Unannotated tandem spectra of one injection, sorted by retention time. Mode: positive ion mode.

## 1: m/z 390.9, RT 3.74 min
strong (>30%): 149.0 166.7 278.7
medium (5-30%): 260.4

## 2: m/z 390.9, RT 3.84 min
strong (>30%): 149.0 166.7 278.7
medium (5-30%): 260.7 277.7
weak (<5%): 111.7 260.0

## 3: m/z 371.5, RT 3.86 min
strong (>30%): 354.8 356.0
medium (5-30%): 146.9 169.3 258.7 284.8 326.9 333.5 339.9 357.6
weak (<5%): 240.6

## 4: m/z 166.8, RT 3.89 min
strong (>30%): 104.9 152.0 152.7
medium (5-30%): 92.2 109.7 134.7 136.7 138.8 148.3 149.0 149.9 154.6
weak (<5%): 106.0 111.0 133.8

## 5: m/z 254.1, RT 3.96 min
strong (>30%): 194.0 195.0 237.0
medium (5-30%): 196.0 220.1
weak (<5%): 212.0 236.3 238.0 254.1

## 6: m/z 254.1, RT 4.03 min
strong (>30%): 194.1 195.0 236.9
medium (5-30%): 196.0 212.0 220.1
weak (<5%): 237.9 254.0

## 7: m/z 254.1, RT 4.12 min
strong (>30%): 194.1 195.0 237.0
medium (5-30%): 211.9 220.0
weak (<5%): 196.0

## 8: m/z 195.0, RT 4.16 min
strong (>30%): 167.0
medium (5-30%): 69.8 98.0 124.9 166.1 195.0
weak (<5%): 162.8 179.7

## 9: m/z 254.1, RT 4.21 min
strong (>30%): 194.0 195.0 237.0
medium (5-30%): 211.9
weak (<5%): 196.1 220.0

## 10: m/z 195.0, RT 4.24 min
strong (>30%): 167.0
medium (5-30%): 98.0 124.9 166.1 195.0
weak (<5%): 69.8 152.7 192.9

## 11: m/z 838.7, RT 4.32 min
strong (>30%): 430.6 566.6 634.4 702.5 770.4
medium (5-30%): 362.5 498.6 701.8
weak (<5%): 565.9 684.5

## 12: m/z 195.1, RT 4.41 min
strong (>30%): 167.0 195.0
medium (5-30%): 98.0 124.9 166.0
weak (<5%): 152.8 168.0 193.1

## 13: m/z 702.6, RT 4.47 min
strong (>30%): 430.6 498.6 566.5
medium (5-30%): 226.7 362.6 634.5
weak (<5%): 429.9

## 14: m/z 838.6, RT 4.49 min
strong (>30%): 430.6 566.6 634.5 702.5
medium (5-30%): 362.5 498.5 770.4
weak (<5%): 430.0 701.8

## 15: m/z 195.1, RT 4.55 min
strong (>30%): 167.0
medium (5-30%): 98.0 124.9 166.1 195.1
weak (<5%): 69.7

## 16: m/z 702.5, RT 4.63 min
strong (>30%): 362.6 430.6 566.5
medium (5-30%): 226.6 498.7 628.8 634.5 661.7
weak (<5%): 574.0 639.0

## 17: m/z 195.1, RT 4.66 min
strong (>30%): 167.0 195.0
medium (5-30%): 97.9 124.9 166.0

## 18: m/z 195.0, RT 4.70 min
strong (>30%): 167.0
medium (5-30%): 97.9 125.0 166.0 195.0
weak (<5%): 69.9

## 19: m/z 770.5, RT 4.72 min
strong (>30%): 430.5 498.4 566.5 634.5 702.6
medium (5-30%): 362.6 525.9 633.7 638.0 677.9 723.7 752.2
weak (<5%): 270.3

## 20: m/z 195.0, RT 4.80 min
strong (>30%): 167.0 195.0
medium (5-30%): 97.9 124.9 166.0

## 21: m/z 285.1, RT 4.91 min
strong (>30%): 212.0 257.0 268.0
medium (5-30%): 110.0 165.8 239.8 257.9 267.0 268.9 285.1
weak (<5%): 137.7 174.9 216.5 224.0

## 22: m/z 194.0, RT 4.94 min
strong (>30%): 166.0 194.1
medium (5-30%): 96.8 125.0 167.0 176.1
weak (<5%): 69.9 164.9

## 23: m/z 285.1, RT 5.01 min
strong (>30%): 109.9 165.8 212.1 256.9 267.9 285.0
medium (5-30%): 213.2 239.7 258.0 268.9
weak (<5%): 119.8 137.7 165.0 174.8 241.0 267.1

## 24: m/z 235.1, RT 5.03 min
strong (>30%): 109.9 162.2 165.8 206.8 235.1
medium (5-30%): 137.7 153.3 164.4 189.7 207.6 217.0 220.8
weak (<5%): 82.9 98.0 136.0 136.9 166.6 190.7

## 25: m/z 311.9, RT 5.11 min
strong (>30%): 254.0 276.0
medium (5-30%): 223.3 292.8 293.9 295.5
weak (<5%): 124.0

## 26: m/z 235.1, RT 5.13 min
strong (>30%): 109.9 161.9 165.8 217.0 235.1
medium (5-30%): 69.9 70.8 110.9 123.1 137.7 149.1 158.5 166.9 177.1 189.9 191.1 207.0 233.2
weak (<5%): 148.4 207.8

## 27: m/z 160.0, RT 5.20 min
strong (>30%): 132.9 143.0 160.1
medium (5-30%): 87.4 99.1 132.0
weak (<5%): 116.6 117.8

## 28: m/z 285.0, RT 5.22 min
strong (>30%): 165.8 239.8 256.9 268.0
medium (5-30%): 109.9 137.9 212.0 221.0 258.1 285.0
weak (<5%): 136.5 168.1 206.2 209.0 212.9 223.9 265.6

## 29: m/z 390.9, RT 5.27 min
strong (>30%): 148.9 166.6 278.7
medium (5-30%): 260.4 374.5 382.0
weak (<5%): 120.8 167.2 258.6 278.0 372.8

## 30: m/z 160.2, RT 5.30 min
strong (>30%): 160.1
medium (5-30%): 131.8 132.7 142.7

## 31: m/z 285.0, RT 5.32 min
strong (>30%): 109.9 165.8 256.9 268.0
medium (5-30%): 212.1 239.7 240.3 265.8 267.1 285.2
weak (<5%): 224.0 251.9 256.2

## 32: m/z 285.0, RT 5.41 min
strong (>30%): 165.9 256.9 268.0
medium (5-30%): 110.0 137.5 211.9 239.2 239.9 241.5 256.1 267.2 285.1
weak (<5%): 203.6 252.9 258.0 266.0

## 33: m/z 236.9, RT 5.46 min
strong (>30%): 219.7
medium (5-30%): 163.7 173.8 190.8 191.9 202.0 220.4
weak (<5%): 194.1 207.6

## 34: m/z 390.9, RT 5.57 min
strong (>30%): 149.0 166.8 278.7
medium (5-30%): 112.7 260.4
weak (<5%): 162.8 164.3 257.5 303.9 358.2

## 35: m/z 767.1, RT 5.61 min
strong (>30%): 607.0 650.9 703.2 713.2 719.9 731.4 749.8
medium (5-30%): 493.8 544.7 635.6 640.7 652.4 747.8

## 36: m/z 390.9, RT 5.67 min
strong (>30%): 149.0 166.7 278.8
medium (5-30%): 260.5
weak (<5%): 165.5 205.0

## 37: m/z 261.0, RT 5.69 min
strong (>30%): 136.0 197.0 232.9
medium (5-30%): 146.9 154.8 181.2 189.9 215.5 243.9
weak (<5%): 106.5 230.0 232.0

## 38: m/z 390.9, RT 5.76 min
strong (>30%): 149.0 166.7 278.8
medium (5-30%): 260.4 344.8
weak (<5%): 112.6 204.2 259.1

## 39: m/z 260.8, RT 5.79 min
strong (>30%): 135.9 196.9 232.9
medium (5-30%): 146.8 154.9 243.2 244.0
weak (<5%): 108.9 188.2

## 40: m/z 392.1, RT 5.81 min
strong (>30%): 149.0 166.8 278.7
medium (5-30%): 149.9 166.1 260.5 279.7 374.2
weak (<5%): 121.0 167.8 180.7 346.0 379.7 382.4 383.4

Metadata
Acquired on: LCQ Advantage
Preparation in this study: Culture extracts fractionated into seven fractions (A-G), each run in triplicate; LC-MS/MS on an LCQ Advantage ion trap.
Treatment: taurolithocholic acid (TLCA)
Run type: medium control
Data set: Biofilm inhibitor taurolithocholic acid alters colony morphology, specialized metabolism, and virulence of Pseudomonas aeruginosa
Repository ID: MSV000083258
